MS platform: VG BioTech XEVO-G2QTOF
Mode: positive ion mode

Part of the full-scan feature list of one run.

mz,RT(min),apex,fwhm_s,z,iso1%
509.179,5.27,2.1e2,8,-,-
211.134,5.27,1.8e2,5,-,-
149.932,5.27,1.3e2,9,-,-
141.984,5.27,1.2e2,5,-,-
195.136,5.27,1.1e2,8,-,-
169.979,5.28,2.7e2,9,-,-
778.343,5.28,1.8e2,5,-,-
154.992,5.28,1.2e2,7,-,-
89.504,5.33,1.6e2,7,-,-
433.246,5.33,1.5e2,3,-,-
125.061,5.33,1.3e2,4,-,-
549.230,5.33,1.2e2,4,-,-
721.329,5.33,1.2e2,6,-,-
170.091,5.35,3.3e2,4,-,-
123.082,5.36,3.5e2,3,-,-
531.203,5.36,2.3e2,2,-,-
301.177,5.36,1.4e2,2,-,-
569.231,5.36,1.3e2,3,-,-
720.303,5.36,1.3e2,4,-,-
549.208,5.37,2.6e2,5,-,-
397.133,5.37,1.2e2,4,-,-
351.661,5.37,1.1e2,3,-,-
552.241,5.37,3.3e2,3,-,-
467.239,5.37,1.5e2,4,-,-
569.254,5.37,1.3e2,3,-,-
533.234,5.38,2.0e2,8,-,-
123.077,5.39,2.4e2,3,-,-
489.282,5.39,1.4e2,3,-,-
740.348,5.40,2.9e2,2,-,-
576.310,5.40,2.6e2,4,-,-
442.267,5.40,2.4e2,5,-,-
558.276,5.40,1.9e2,4,-,-
443.314,5.40,1.3e2,4,-,-
405.283,5.41,3.0e2,6,-,-
501.323,5.42,3.4e2,5,-,-
199.983,5.42,1.2e2,5,-,-
155.106,5.45,2.8e2,5,-,-
154.992,5.45,1.8e2,4,-,-
102.033,5.45,1.3e2,8,-,-
459.159,5.46,2.5e2,3,-,-
